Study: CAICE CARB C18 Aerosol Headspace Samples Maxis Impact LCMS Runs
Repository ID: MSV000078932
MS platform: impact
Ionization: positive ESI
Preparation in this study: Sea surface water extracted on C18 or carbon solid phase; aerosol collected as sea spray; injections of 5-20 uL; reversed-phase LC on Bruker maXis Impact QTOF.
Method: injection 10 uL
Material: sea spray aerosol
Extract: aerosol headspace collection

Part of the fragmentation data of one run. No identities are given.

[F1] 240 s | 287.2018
119.0600 <183>
131.0638 <172>
131.9490 <167>
132.0617 <141>
133.0751 <176>
143.0593 <201>
145.0750 <627>
146.0841 <935>
157.0760 <183>
157.1251 <125>
159.0922 <257>
160.0973 <234>
161.0959 <136>
171.0908 <181>
173.1031 <210>
174.0918 <129>
184.1688 <310>
199.1275 <129>
212.0880 <152>
217.1721 <727>
229.1685 <346>
234.0054 <125>
243.1894 <676>
245.0828 <132>
247.1021 <266>
259.0941 <165>
271.1800 <1000>
273.0739 <188>

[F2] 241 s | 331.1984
80.9964 <348>
96.8693 <329>
119.0590 <497>
121.1012 <348>
123.0094 <348>
132.0697 <497>
133.0795 <596>
139.0678 <329>
159.0866 <540>
159.1082 <410>
175.1588 <397>
181.0984 <329>
197.1117 <329>
201.1069 <348>
209.1100 <404>
210.0513 <342>
213.0931 <528>
214.0359 <472>
214.0999 <336>
221.0781 <342>
227.0672 <342>
227.9881 <360>
259.1778 <534>
273.1667 <410>
287.1428 <478>
322.1926 <342>
329.1922 <1000>
329.2282 <348>

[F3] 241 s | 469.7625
100.9853 <255>
102.0633 <255>
122.0618 <245>
124.0736 <491>
133.0861 <1000>
134.0970 <260>
135.0889 <288>
144.0779 <311>
155.0086 <245>
156.9782 <269>
161.1187 <255>
166.0944 <736>
177.1142 <297>
178.1223 <274>
188.1099 <274>
193.0676 <250>
200.1048 <293>
250.0190 <293>
266.9066 <321>
301.1144 <274>
326.0125 <406>
359.6862 <241>
371.1010 <274>
397.0012 <260>
401.6824 <260>
419.2169 <260>
435.2234 <410>

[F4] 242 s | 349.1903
62.0212 <34>
131.0613 <50>
133.0758 <52>
133.9610 <34>
147.0591 <36>
147.0881 <60>
150.0890 <33>
165.7993 <33>
204.1164 <36>
208.9834 <38>
213.1161 <60>
223.0985 <57>
227.1166 <36>
227.9431 <35>
229.1298 <35>
232.0828 <82>
238.1230 <41>
239.1308 <141>
240.1397 <81>
242.1579 <35>
249.1212 <33>
253.1432 <111>
258.0904 <101>
259.0988 <1000>
260.1008 <181>
289.1411 <33>
306.9779 <36>
331.1735 <37>

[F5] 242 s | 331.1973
78.9212 <166>
92.0531 <158>
108.0725 <152>
131.0586 <384>
132.0698 <195>
133.0711 <309>
135.0751 <163>
145.0755 <289>
146.0820 <189>
147.0895 <281>
149.0534 <152>
172.1045 <212>
173.1123 <267>
187.0846 <212>
187.1208 <473>
188.1215 <226>
193.0582 <292>
197.1092 <163>
212.1434 <180>
215.1172 <1000>
216.1181 <261>
225.0465 <166>
239.1104 <203>
249.1426 <206>
259.0970 <201>
271.0913 <201>
313.2007 <163>
329.1899 <235>

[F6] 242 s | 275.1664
98.9748 <104>
114.9461 <186>
119.0591 <382>
131.0594 <263>
132.0679 <541>
132.9544 <120>
133.0787 <177>
145.0742 <333>
146.0824 <158>
147.0533 <126>
157.0759 <127>
161.0673 <147>
169.0773 <113>
171.0888 <155>
172.1002 <429>
173.1084 <272>
175.0826 <126>
185.1107 <118>
218.0814 <114>
227.1547 <374>
228.1600 <171>
236.0938 <180>
245.1651 <1000>
246.1697 <196>
257.1662 <361>
257.1986 <130>
258.1682 <179>
259.1825 <104>

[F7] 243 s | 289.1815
119.0580 <54>
129.0469 <29>
131.0607 <27>
133.0757 <30>
145.0794 <50>
146.0825 <101>
151.0824 <24>
156.0777 <23>
159.0905 <44>
168.9200 <24>
171.0863 <31>
183.0924 <26>
185.1134 <32>
212.0101 <23>
213.1378 <33>
220.0904 <34>
229.0771 <33>
229.1717 <51>
245.0806 <30>
247.0997 <1000>
248.1009 <110>
256.9659 <25>
257.1664 <193>
258.1706 <66>
263.0962 <24>
273.0728 <55>
287.1143 <28>
287.2113 <102>

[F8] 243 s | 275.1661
117.0306 <108>
119.0605 <1000>
120.0619 <243>
131.0606 <231>
132.0667 <215>
132.9549 <304>
133.0798 <180>
134.0751 <145>
145.0761 <262>
146.0846 <126>
147.0890 <127>
161.0987 <137>
171.0876 <157>
172.0998 <292>
183.0858 <114>
184.0906 <116>
191.9720 <153>
197.0891 <111>
201.0972 <138>
227.1547 <264>
228.1597 <119>
229.1293 <129>
236.0890 <111>
245.1654 <402>
246.1698 <135>
257.1657 <809>
258.1685 <162>
273.1912 <175>

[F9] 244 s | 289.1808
58.0052 <21>
119.0587 <78>
129.0447 <25>
130.9674 <20>
145.0754 <30>
146.0859 <38>
159.0888 <29>
160.1019 <32>
165.1216 <32>
170.0799 <31>
171.0865 <23>
182.0439 <20>
213.1364 <25>
217.1135 <22>
220.0999 <33>
225.1507 <21>
227.9421 <27>
245.0789 <47>
246.0937 <41>
247.0999 <1000>
248.1024 <118>
257.1656 <95>
259.1794 <27>
273.0727 <31>
274.0165 <20>
278.0572 <21>
287.2211 <22>

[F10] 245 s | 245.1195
97.0649 <168>
113.1077 <122>
119.0606 <1000>
120.0657 <149>
129.0442 <185>
131.0612 <301>
132.0689 <189>
145.0778 <269>
145.1039 <108>
146.0822 <164>
146.9532 <112>
153.0442 <122>
156.0594 <161>
157.0741 <147>
158.0846 <115>
159.0927 <177>
172.0143 <101>
172.0935 <192>
182.0811 <114>
183.0901 <136>
185.1080 <143>
186.9361 <103>
187.1235 <170>
215.1168 <549>
216.1185 <103>
222.1190 <107>
229.1360 <122>
229.1635 <178>

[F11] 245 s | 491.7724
102.0654 <691>
131.0672 <703>
144.0765 <654>
147.0931 <654>
155.1028 <753>
166.0920 <802>
177.1113 <1000>
208.0543 <630>
211.9595 <630>
243.0006 <617>
248.8603 <630>
254.1458 <605>
264.8964 <654>
266.1601 <593>
301.1493 <765>
303.0918 <630>
342.9963 <778>
351.2061 <654>
359.1927 <617>
361.9757 <605>
371.0860 <802>
372.1441 <802>
375.2040 <642>
391.6509 <642>
391.9658 <642>
429.2045 <654>
458.8427 <666>
491.7753 <703>

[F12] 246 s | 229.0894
87.0327 <136>
105.0692 <338>
109.0636 <164>
118.0503 <132>
121.1001 <390>
123.0807 <707>
127.9556 <110>
130.0789 <165>
135.0856 <139>
137.0932 <123>
145.0787 <275>
145.1014 <260>
149.0931 <177>
155.0705 <119>
161.0253 <121>
163.1073 <126>
166.9563 <113>
168.0694 <459>
169.0780 <917>
170.0795 <175>
181.0741 <147>
182.0846 <296>
183.0925 <1000>
184.0303 <113>
184.1001 <838>
185.1054 <158>
203.9402 <167>
211.0858 <143>

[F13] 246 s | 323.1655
91.0066 <215>
103.0570 <504>
121.0793 <207>
124.0382 <207>
131.0597 <289>
132.0733 <219>
133.0732 <211>
144.8632 <211>
145.0773 <200>
146.0908 <256>
147.0946 <193>
157.1078 <196>
158.0764 <211>
158.0964 <237>
175.1244 <1000>
176.1244 <337>
182.0926 <193>
183.0842 <207>
195.0122 <219>
197.0977 <200>
204.1362 <233>
219.0721 <211>
224.1103 <219>
247.0907 <237>
252.1073 <230>
264.9414 <200>
275.0937 <211>
305.1592 <215>

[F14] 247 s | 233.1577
119.0617 <66>
131.0607 <313>
131.9712 <24>
132.0679 <1000>
132.9562 <29>
133.0729 <130>
145.0758 <330>
146.0849 <40>
149.0177 <27>
157.0780 <48>
158.0830 <137>
158.9284 <27>
159.0886 <58>
160.0932 <23>
171.0921 <97>
172.0975 <179>
173.1058 <27>
173.9616 <20>
215.1546 <714>
216.1577 <143>
217.1586 <22>

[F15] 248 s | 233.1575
64.8917 <40>
103.0522 <51>
115.0682 <44>
116.9273 <41>
120.0624 <40>
130.0427 <47>
130.9673 <62>
131.0594 <492>
132.0689 <942>
133.0729 <156>
145.0764 <416>
146.0828 <124>
149.0409 <43>
157.0762 <65>
158.0851 <128>
159.0922 <132>
161.0690 <48>
171.0927 <83>
172.1004 <68>
173.1022 <70>
186.1136 <41>
187.0556 <41>
201.1444 <54>
209.0670 <41>
215.0759 <50>
215.1554 <1000>
216.1586 <210>
217.1645 <50>

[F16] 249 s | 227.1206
93.0671 <164>
95.0440 <154>
95.0837 <280>
104.0458 <154>
105.0701 <361>
109.0624 <251>
115.0542 <156>
117.0698 <167>
121.0816 <156>
121.0996 <388>
122.1058 <197>
123.0802 <1000>
124.0250 <164>
130.0472 <164>
136.0823 <199>
139.1125 <159>
144.0015 <146>
145.1002 <264>
149.0934 <690>
152.0411 <162>
159.0857 <234>
166.1042 <146>
167.9315 <148>
168.0707 <146>
173.1002 <210>
185.1169 <148>
193.0207 <154>
203.9394 <213>

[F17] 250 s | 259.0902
98.1162 <235>
98.9738 <1000>
105.0666 <235>
125.0436 <203>
129.0472 <203>
130.0654 <207>
132.9612 <547>
133.0756 <210>
145.0737 <308>
154.0224 <217>
157.0789 <333>
159.0820 <308>
172.0966 <304>
183.0894 <380>
195.0845 <243>
211.0961 <344>
215.1187 <453>
217.0868 <228>
219.0810 <210>
220.0682 <210>
225.1431 <228>
227.1452 <319>
227.1662 <214>
239.1211 <692>
240.1124 <366>
244.1830 <207>
247.0690 <207>
257.1268 <946>

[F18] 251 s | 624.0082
351.9617 <25>
393.9716 <40>
455.9857 <21>
475.9981 <23>
477.9912 <44>
540.0070 <139>
558.0189 <41>
622.0286 <1000>

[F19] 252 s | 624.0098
413.9770 <31>
415.9722 <23>
455.9892 <35>
475.9969 <24>
477.9917 <59>
540.0042 <124>
541.0046 <25>
558.0127 <39>
622.0291 <1000>

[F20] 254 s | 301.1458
109.0638 <296>
111.0416 <130>
119.0614 <119>
123.0793 <138>
131.0589 <149>
133.0754 <141>
133.1037 <90>
145.0801 <90>
146.0834 <85>
147.0952 <99>
162.0894 <85>
173.1061 <194>
185.1075 <616>
197.1064 <88>
203.1187 <1000>
204.1282 <107>
223.1213 <143>
224.1727 <87>
227.1450 <98>
229.1304 <91>
239.1008 <87>
240.1221 <172>
241.1289 <127>
243.1880 <91>
259.1066 <183>
280.7325 <87>
283.1399 <211>
286.1595 <104>

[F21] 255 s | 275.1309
133.0756 <25>
145.0755 <21>
146.0844 <27>
158.0855 <20>
159.0922 <24>
171.0928 <259>
172.1002 <247>
173.1046 <38>
183.0921 <59>
186.1162 <385>
187.1198 <62>
196.1001 <62>
197.1062 <38>
198.1141 <36>
211.1239 <215>
212.1272 <26>
213.1398 <189>
214.1114 <25>
214.1422 <26>
229.1355 <1000>
230.1381 <129>

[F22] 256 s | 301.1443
98.9809 <141>
108.0928 <139>
121.1035 <175>
123.0802 <1000>
133.0732 <393>
134.0324 <162>
141.9863 <149>
145.1027 <149>
155.1126 <139>
156.0676 <203>
159.0907 <239>
171.0922 <185>
183.0856 <139>
185.1103 <193>
201.0992 <242>
201.1425 <165>
203.0795 <213>
203.1192 <231>
204.1243 <144>
213.1346 <165>
223.1251 <188>
241.1728 <195>
258.1143 <165>
259.0972 <175>
271.2189 <146>
273.1198 <242>
295.1368 <157>
301.1475 <208>

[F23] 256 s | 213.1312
77.0962 <110>
89.0405 <114>
92.9942 <121>
111.0340 <129>
113.9646 <123>
114.9455 <422>
115.0725 <123>
116.9318 <172>
116.9553 <112>
130.9639 <172>
131.9524 <358>
132.0651 <197>
132.9581 <1000>
140.9610 <144>
141.0542 <131>
142.9551 <873>
143.0237 <155>
149.9551 <114>
150.9659 <176>
155.0854 <110>
158.9368 <148>
171.0938 <117>
181.0775 <110>
183.0942 <138>
184.0864 <167>
191.9795 <163>
195.0773 <112>
211.0965 <428>

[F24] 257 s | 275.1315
144.0675 <23>
145.0764 <21>
146.0838 <24>
158.0843 <34>
159.0918 <28>
171.0929 <337>
172.1005 <299>
173.1030 <34>
183.0928 <57>
186.1167 <430>
187.1198 <73>
196.1009 <81>
197.1070 <35>
198.1141 <40>
211.1244 <238>
212.1281 <29>
213.1401 <196>
214.1126 <27>
214.1420 <31>
229.1353 <1000>
230.1384 <145>
239.1178 <20>

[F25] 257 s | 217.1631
87.9387 <21>
98.9747 <62>
114.9488 <42>
115.0469 <21>
116.9230 <21>
119.0603 <123>
120.0572 <27>
131.0594 <75>
131.9473 <55>
132.0681 <1000>
132.9575 <106>
133.0726 <95>
133.9554 <32>
142.9537 <59>
145.0757 <472>
146.0835 <92>
150.9673 <22>
159.0913 <43>
161.1070 <46>
173.9503 <22>
173.9705 <21>
191.9667 <46>
215.1546 <28>

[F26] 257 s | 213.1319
91.0503 <73>
112.9893 <78>
114.9452 <186>
116.9264 <74>
117.0435 <80>
119.0627 <139>
130.9653 <128>
131.9487 <187>
132.0672 <138>
132.9590 <1000>
134.9641 <85>
142.9521 <400>
145.0736 <99>
149.9576 <164>
150.9688 <243>
158.9418 <95>
159.0853 <74>
160.0729 <84>
169.0285 <78>
169.0777 <69>
172.1113 <87>
183.0908 <91>
184.0803 <81>
185.1079 <69>
194.0708 <72>
196.0896 <121>
201.0963 <84>
211.0986 <106>

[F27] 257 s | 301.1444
123.0802 <1000>
129.0513 <149>
129.0739 <154>
131.0606 <154>
132.0708 <239>
133.0878 <144>
143.0571 <152>
145.0380 <138>
145.0763 <250>
147.0875 <138>
161.0658 <189>
164.0271 <146>
167.0333 <144>
173.0623 <138>
175.1194 <144>
187.9897 <160>
197.1062 <154>
203.0731 <210>
222.0225 <144>
223.1248 <231>
236.0971 <154>
248.1047 <152>
257.2121 <183>
259.0931 <258>
261.9881 <138>
273.1082 <152>
285.1906 <356>
301.1468 <207>

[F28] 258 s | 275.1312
133.0775 <27>
143.0614 <24>
145.0759 <25>
146.0843 <29>
159.0923 <29>
169.0753 <20>
170.0859 <21>
171.0926 <245>
172.0997 <199>
173.1051 <41>
183.0906 <74>
185.1083 <22>
186.1156 <367>
187.1183 <38>
196.1002 <89>
197.1052 <44>
198.1144 <30>
211.1244 <183>
212.1257 <28>
213.1399 <194>
214.1122 <31>
214.1418 <25>
229.1353 <1000>
230.1371 <162>
231.1438 <22>
239.1198 <25>

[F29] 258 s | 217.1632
92.0446 <24>
98.9730 <91>
99.9766 <23>
114.9441 <32>
119.0603 <37>
131.0585 <200>
132.0680 <1000>
132.8388 <25>
132.9568 <277>
133.0738 <89>
134.0857 <25>
134.9595 <59>
140.9999 <23>
142.9547 <55>
143.9578 <24>
145.0764 <423>
146.0819 <133>
149.9646 <38>
150.9686 <38>
155.9747 <23>
157.0773 <40>
158.0860 <27>
159.0897 <39>
160.0427 <26>
167.9520 <26>
170.0357 <27>
191.9725 <34>
208.1277 <24>

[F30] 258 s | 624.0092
289.9423 <26>
331.9529 <32>
393.9681 <25>
413.9802 <25>
415.9731 <22>
455.9890 <41>
477.9915 <50>
540.0051 <125>
558.0128 <59>
622.0295 <1000>

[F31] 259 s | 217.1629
98.9727 <69>
101.0693 <48>
114.9477 <98>
119.0593 <158>
130.0404 <46>
131.0601 <107>
132.0683 <1000>
132.9586 <688>
133.0727 <79>
133.9547 <59>
142.9514 <215>
145.0758 <333>
146.0802 <123>
149.9603 <80>
150.9658 <155>
157.0742 <76>
160.0276 <52>
168.9716 <53>
169.0788 <76>
173.1087 <105>
173.9635 <51>
175.1325 <52>
181.0316 <47>
183.8115 <53>
191.9631 <47>
193.0593 <55>
199.1210 <146>
209.9938 <60>

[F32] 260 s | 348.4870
131.0697 <87>
132.0606 <83>
133.0707 <142>
145.0739 <83>
147.0917 <80>
156.9957 <80>
157.0751 <96>
159.0530 <85>
185.0673 <101>
194.0747 <82>
199.0373 <88>
200.1301 <88>
209.1273 <85>
216.0393 <90>
228.0886 <80>
229.1005 <83>
231.0974 <90>
232.0802 <139>
236.1123 <113>
238.9873 <82>
256.9526 <80>
258.0945 <100>
259.0987 <1000>
260.1024 <239>
269.0095 <85>
303.1932 <123>
304.1749 <88>
319.1761 <85>

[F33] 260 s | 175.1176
92.0507 <23>
119.0593 <56>
131.0604 <253>
132.0687 <1000>
133.0722 <92>
145.0766 <126>
146.0831 <36>
159.0918 <24>

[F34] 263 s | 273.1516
96.9731 <101>
113.9425 <96>
119.0594 <99>
130.9597 <112>
132.9583 <245>
133.0738 <184>
142.9502 <163>
143.0594 <103>
166.9955 <147>
170.0953 <96>
171.0967 <340>
172.1010 <142>
173.9671 <163>
186.1134 <576>
190.0171 <122>
191.9707 <161>
196.0466 <108>
198.1158 <147>
200.1245 <101>
213.1428 <243>
213.1814 <113>
214.1086 <110>
220.0563 <103>
227.1204 <113>
229.1336 <1000>
257.2029 <121>
257.9704 <101>
271.1533 <161>

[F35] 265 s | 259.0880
98.9738 <976>
119.0599 <177>
122.9089 <153>
123.0765 <350>
131.0634 <153>
131.9499 <281>
132.0654 <284>
139.0701 <171>
149.0189 <177>
158.0231 <237>
158.0848 <386>
158.9998 <162>
159.0927 <1000>
160.0942 <153>
161.1085 <168>
162.0539 <159>
183.0910 <764>
185.1069 <667>
192.9155 <171>
192.9735 <228>
198.1138 <174>
199.1236 <799>
200.1366 <171>
201.1039 <746>
213.1066 <156>
215.0596 <165>
223.1191 <168>
227.0970 <177>

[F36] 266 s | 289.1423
82.0342 <70>
119.0604 <165>
123.0854 <72>
129.0473 <84>
131.0377 <81>
131.0663 <86>
133.0701 <97>
137.0958 <70>
145.0570 <72>
145.0775 <162>
147.0614 <76>
157.0788 <79>
159.0908 <127>
167.9199 <114>
169.0723 <94>
183.0898 <87>
186.1320 <75>
200.1665 <71>
207.0845 <102>
225.1447 <132>
226.9801 <85>
229.1344 <166>
243.1493 <110>
245.0878 <122>
246.0418 <96>
247.0978 <1000>
248.1003 <136>
275.0836 <71>

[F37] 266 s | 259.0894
97.1298 <96>
98.9744 <634>
103.9200 <96>
116.9854 <145>
119.0614 <124>
129.0464 <163>
131.0619 <157>
132.0669 <162>
132.9592 <139>
133.0794 <96>
143.9540 <118>
145.0806 <194>
150.9722 <116>
158.0827 <417>
159.0921 <1000>
171.0900 <147>
182.0863 <99>
183.0927 <188>
184.1013 <186>
185.1056 <321>
186.0792 <101>
186.1110 <237>
196.0956 <102>
199.1247 <430>
201.1019 <487>
202.1087 <104>
214.0969 <101>
257.1679 <148>

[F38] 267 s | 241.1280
98.9751 <1000>
102.9694 <135>
118.9725 <148>
128.9608 <146>
132.9271 <137>
155.0457 <151>
156.0565 <218>
156.8892 <210>
158.9501 <154>
160.0602 <135>
165.1469 <148>
169.9837 <129>
182.0791 <140>
183.0933 <135>
184.0972 <151>
195.0916 <259>
196.0966 <183>
197.0613 <148>
198.1124 <167>
211.0985 <590>
217.0546 <140>
221.0741 <264>
222.0781 <146>
223.0875 <146>
226.0763 <159>
234.0815 <132>
239.0817 <218>
239.1155 <251>

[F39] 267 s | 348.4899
86.0190 <112>
124.9390 <112>
131.0605 <114>
173.1118 <121>
176.9688 <132>
184.0810 <112>
186.9630 <110>
190.0126 <141>
196.0632 <121>
197.0558 <157>
198.9988 <152>
213.1029 <161>
219.0543 <114>
247.0781 <128>
257.2107 <117>
258.0842 <126>
259.0986 <1000>
259.1396 <146>
260.0998 <303>
261.1029 <135>
273.0623 <141>
301.0971 <114>
301.1504 <150>
303.1606 <112>
306.0517 <144>
330.2376 <121>
331.1453 <114>
345.9669 <150>

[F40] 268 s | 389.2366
104.9892 <788>
158.0265 <924>
175.0746 <1000>
176.1208 <743>
182.9955 <758>
185.1079 <773>
186.0154 <849>
213.0247 <879>
215.1575 <788>
234.0148 <863>
250.1197 <849>
269.1563 <758>
274.1810 <879>
280.1068 <940>
289.9466 <803>
301.0638 <788>
309.0756 <788>
317.1688 <909>
317.9945 <909>
319.0450 <773>
330.0461 <849>
330.7513 <758>
343.0477 <773>
353.1353 <969>
357.1001 <863>
361.1058 <849>
369.7157 <818>
387.2023 <894>

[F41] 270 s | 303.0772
90.9517 <28>
102.0322 <30>
113.0612 <32>
119.0625 <49>
129.0454 <182>
129.0739 <50>
131.0590 <91>
146.0818 <39>
147.0566 <29>
147.0887 <28>
159.0901 <35>
160.1107 <48>
175.0826 <30>
184.0965 <36>
195.1345 <28>
210.1063 <30>
215.1539 <53>
225.1447 <39>
232.0890 <34>
257.0821 <417>
258.0878 <127>
259.0995 <1000>
260.1043 <117>
261.0985 <50>
271.1857 <51>
279.0063 <28>
285.0785 <393>
301.1250 <37>

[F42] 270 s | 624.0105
351.9555 <20>
393.9736 <34>
455.9878 <28>
475.9969 <38>
477.9902 <73>
540.0046 <152>
558.0192 <37>
622.0291 <1000>

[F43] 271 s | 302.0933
129.0442 <348>
130.0423 <32>
131.0586 <45>
132.0662 <24>
145.0805 <24>
147.0546 <144>
148.0602 <21>
159.0899 <27>
173.1062 <54>
215.1570 <31>
216.1534 <21>
225.0879 <23>
247.1024 <28>
257.0835 <1000>
258.0876 <218>
259.0992 <407>
260.1010 <121>
261.0925 <21>
273.1053 <22>
275.0954 <52>
285.0781 <371>
286.0757 <79>

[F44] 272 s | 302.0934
98.9750 <40>
119.0739 <33>
129.0437 <421>
131.0588 <170>
132.0672 <38>
133.0752 <46>
143.0666 <38>
144.0648 <36>
145.0790 <46>
147.0567 <102>
148.0569 <36>
159.0934 <60>
172.1096 <58>
173.1042 <36>
185.1080 <56>
209.1044 <34>
213.1380 <39>
215.1515 <42>
232.0910 <43>
243.0981 <42>
257.0840 <1000>
258.0867 <290>
259.0992 <530>
260.1010 <68>
275.0960 <33>
285.0774 <391>
286.0831 <60>
300.0852 <38>

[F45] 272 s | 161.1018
71.9905 <64>
94.0598 <62>
95.0130 <52>
98.9730 <46>
104.0519 <58>
108.0742 <54>
110.8623 <48>
114.0508 <46>
115.0603 <59>
117.0543 <58>
118.0526 <46>
119.0597 <141>
131.0579 <619>
131.0880 <49>
132.0683 <1000>
133.0729 <185>
134.9919 <62>
137.0282 <50>
143.0566 <56>
144.0654 <54>
145.0357 <45>
145.0771 <553>
146.0824 <167>
159.0932 <55>

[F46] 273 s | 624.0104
393.9708 <27>
413.9792 <30>
415.9662 <23>
455.9910 <32>
475.9918 <35>
477.9850 <49>
540.0065 <149>
541.0201 <32>
558.0170 <81>
622.0272 <1000>

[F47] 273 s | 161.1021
78.8964 <37>
85.0130 <35>
91.0388 <39>
92.0496 <37>
99.9607 <31>
102.1175 <46>
104.0459 <30>
104.9921 <31>
111.1178 <37>
118.0654 <45>
119.0599 <126>
120.0618 <66>
120.0835 <30>
122.9112 <39>
123.0435 <43>
125.0057 <35>
127.0484 <37>
130.0381 <32>
131.0600 <301>
131.9134 <46>
132.0678 <1000>
133.0710 <154>
133.0985 <32>
142.0147 <32>
145.0140 <30>
145.0742 <406>
146.0826 <179>
161.1059 <489>

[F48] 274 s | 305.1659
104.0466 <125>
111.0800 <69>
111.9621 <70>
118.0762 <75>
131.0601 <1000>
132.0623 <241>
133.0684 <103>
137.0676 <73>
145.0782 <183>
146.0888 <70>
153.0612 <72>
158.0846 <73>
158.1289 <79>
159.0943 <104>
161.9274 <76>
169.0258 <90>
170.2042 <82>
175.1265 <77>
184.9969 <99>
187.1241 <294>
188.0659 <89>
233.1727 <70>
247.1188 <75>
258.7823 <70>
259.0989 <683>
260.1031 <117>
262.1103 <70>
303.1242 <123>

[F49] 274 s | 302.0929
114.9210 <89>
119.0591 <261>
129.0462 <121>
131.0586 <458>
137.0653 <93>
145.0808 <201>
147.0904 <88>
157.0761 <108>
160.0930 <94>
161.0379 <116>
172.1009 <413>
173.1082 <191>
184.0791 <97>
199.0568 <100>
213.0237 <105>
225.0975 <88>
231.0326 <97>
231.9082 <105>
243.1133 <324>
257.0828 <545>
258.0888 <132>
259.1002 <1000>
260.1016 <158>
260.9475 <91>
277.1016 <105>
285.0768 <223>
287.0483 <96>
300.0872 <93>

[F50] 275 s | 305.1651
45.9750 <27>
95.0924 <30>
97.0670 <55>
104.0489 <81>
119.0614 <46>
131.0598 <1000>
132.0636 <268>
133.0764 <70>
145.0732 <130>
146.0815 <49>
161.0252 <46>
172.0995 <53>
175.1243 <32>
176.1343 <31>
187.1246 <234>
188.0958 <30>
189.9906 <27>
194.0524 <27>
203.1089 <27>
232.0201 <26>
237.0848 <29>
258.0874 <30>
259.0990 <236>
261.1118 <35>
269.1560 <27>
273.0195 <27>
285.1948 <31>
289.1523 <31>

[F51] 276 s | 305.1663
104.0496 <76>
131.0611 <1000>
132.0639 <110>
145.0761 <69>
146.0836 <33>
172.0996 <33>
175.1233 <40>
187.1238 <129>
